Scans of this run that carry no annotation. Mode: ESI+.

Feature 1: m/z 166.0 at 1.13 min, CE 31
strong (>30%): 149.0
weak (<5%): 131.1

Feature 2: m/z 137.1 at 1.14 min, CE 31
strong (>30%): 119.1 137.1
medium (5-30%): 65.0 81.2 90.1 100.0 110.1
weak (<5%): 73.2 85.2 91.1 93.1 94.1 95.1 101.1 107.9 109.1

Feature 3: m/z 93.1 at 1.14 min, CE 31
strong (>30%): 75.1
medium (5-30%): 57.1

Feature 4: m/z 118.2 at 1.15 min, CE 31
strong (>30%): 72.1

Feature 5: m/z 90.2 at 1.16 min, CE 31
strong (>30%): 61.9 72.0
medium (5-30%): 60.6
weak (<5%): 59.1 90.2

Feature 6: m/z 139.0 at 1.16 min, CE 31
strong (>30%): 121.1
medium (5-30%): 81.2 83.0 93.1 95.1 110.1 111.1 120.1
weak (<5%): 69.2 96.1 97.2 101.1 122.1 130.0

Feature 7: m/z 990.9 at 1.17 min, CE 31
strong (>30%): 810.4 972.7
medium (5-30%): 325.2 773.2 905.6 971.8

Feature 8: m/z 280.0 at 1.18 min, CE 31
strong (>30%): 262.1

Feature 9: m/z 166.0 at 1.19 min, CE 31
strong (>30%): 149.0
weak (<5%): 131.1

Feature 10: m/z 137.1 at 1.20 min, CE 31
strong (>30%): 81.1 93.2 95.2 100.0 109.2 119.0 137.1
medium (5-30%): 90.1 91.1 94.1 101.1 108.2 110.2 118.0
weak (<5%): 57.2 64.1 67.0 89.1 92.0 96.2 123.0

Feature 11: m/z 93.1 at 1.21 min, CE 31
strong (>30%): 75.0
medium (5-30%): 57.1

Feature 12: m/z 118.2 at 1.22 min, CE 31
strong (>30%): 72.1

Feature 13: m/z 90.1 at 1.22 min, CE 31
strong (>30%): 61.5 62.2 72.1
weak (<5%): 58.1 73.4 90.2

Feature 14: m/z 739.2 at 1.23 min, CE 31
strong (>30%): 324.9 448.2 546.0 576.2 601.2 620.0 649.8 657.3 658.7 678.4 689.7 695.2 719.9 720.6
medium (5-30%): 248.2 307.3 316.2 367.6 396.1 437.2 486.4 502.0 559.3 562.9 577.1 577.7 578.5 585.1 623.2 627.1 654.3 688.9 702.6 708.1 722.1

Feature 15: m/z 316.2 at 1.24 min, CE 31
strong (>30%): 137.1 154.0
medium (5-30%): 298.1
weak (<5%): 119.1

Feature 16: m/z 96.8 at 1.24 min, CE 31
strong (>30%): 55.1 69.1 79.0
medium (5-30%): 68.0
weak (<5%): 67.1

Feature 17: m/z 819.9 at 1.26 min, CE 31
strong (>30%): 407.8 517.3 596.2 597.3 649.3 655.9 677.0 690.3 717.4 729.0 801.1
medium (5-30%): 443.3 540.4 648.2 665.2 775.0

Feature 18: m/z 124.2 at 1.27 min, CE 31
strong (>30%): 107.2

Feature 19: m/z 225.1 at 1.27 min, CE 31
strong (>30%): 208.0

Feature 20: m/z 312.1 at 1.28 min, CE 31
strong (>30%): 294.1
medium (5-30%): 276.2

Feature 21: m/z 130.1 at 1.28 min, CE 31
strong (>30%): 84.1

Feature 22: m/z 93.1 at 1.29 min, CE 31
strong (>30%): 75.0
medium (5-30%): 57.1

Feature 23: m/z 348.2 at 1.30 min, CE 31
strong (>30%): 136.1
medium (5-30%): 119.1 137.1 330.1
weak (<5%): 268.1 331.1

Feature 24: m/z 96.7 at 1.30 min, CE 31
strong (>30%): 55.1 69.1 79.1
medium (5-30%): 67.2
weak (<5%): 76.1

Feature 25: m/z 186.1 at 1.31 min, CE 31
strong (>30%): 169.1
medium (5-30%): 140.1 168.2
weak (<5%): 170.1

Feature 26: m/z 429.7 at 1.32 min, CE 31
strong (>30%): 341.1
medium (5-30%): 186.3 222.8 342.2 353.3 366.9 368.3 370.5 371.5 388.0 410.6 412.4 413.3
weak (<5%): 238.3 239.1 243.3 256.5 258.1 275.2 288.3 297.9 313.2 342.9 354.1 357.1 372.4 374.2 377.3 382.5 385.1 411.3 420.3

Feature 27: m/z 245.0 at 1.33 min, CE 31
strong (>30%): 113.2

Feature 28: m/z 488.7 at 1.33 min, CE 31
strong (>30%): 164.1 245.0
medium (5-30%): 165.2 326.1 327.2 470.0 471.0
weak (<5%): 222.9 356.1 397.1 443.3 449.8 469.0 477.8

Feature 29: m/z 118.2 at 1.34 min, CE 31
strong (>30%): 100.1
medium (5-30%): 72.1
weak (<5%): 76.2

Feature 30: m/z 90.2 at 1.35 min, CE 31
strong (>30%): 62.0 72.1
medium (5-30%): 60.4 61.2
weak (<5%): 58.2 73.2

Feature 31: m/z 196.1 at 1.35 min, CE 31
strong (>30%): 178.0 196.1
medium (5-30%): 179.1
weak (<5%): 164.0

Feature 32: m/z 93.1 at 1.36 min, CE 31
strong (>30%): 75.1
medium (5-30%): 57.1

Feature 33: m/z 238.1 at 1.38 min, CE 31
strong (>30%): 220.1
medium (5-30%): 192.2 194.1 221.1
weak (<5%): 178.2 193.4 195.1 202.1

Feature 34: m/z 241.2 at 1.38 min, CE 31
strong (>30%): 196.1
medium (5-30%): 84.1 128.1 144.1 197.2 213.1 222.1 241.2
weak (<5%): 98.2 126.1 129.1 168.2 220.1 223.1

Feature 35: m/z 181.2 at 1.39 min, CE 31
strong (>30%): 135.1
medium (5-30%): 133.1 134.2 136.1 149.0 163.1 164.1
weak (<5%): 138.2

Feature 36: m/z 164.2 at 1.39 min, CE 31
strong (>30%): 107.1 117.9 132.0 133.9
medium (5-30%): 89.1 108.1 119.1 121.2 131.3 135.1 136.3 137.1 145.0 146.1 147.1 150.0 164.1
weak (<5%): 100.2 101.0 103.1 104.1 112.1 123.2 149.1

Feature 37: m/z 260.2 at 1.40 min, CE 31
strong (>30%): 129.1 241.0 243.1
medium (5-30%): 84.1 130.1 147.1 242.2
weak (<5%): 197.2 213.1 223.1 244.3

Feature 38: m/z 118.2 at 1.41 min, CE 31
strong (>30%): 72.1
medium (5-30%): 100.0

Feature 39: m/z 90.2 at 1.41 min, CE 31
strong (>30%): 61.5 62.2 72.1
weak (<5%): 60.3 73.1

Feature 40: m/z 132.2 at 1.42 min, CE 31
strong (>30%): 86.2

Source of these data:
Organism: Rattus norvegicus
Instrument: Thermo Q Exactive Orbitrap
Method: positive mode, reversed phase C18-PFP
Material: brain tissue
Run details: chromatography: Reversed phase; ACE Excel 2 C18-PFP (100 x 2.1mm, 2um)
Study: Cocaine administration and withdrawal
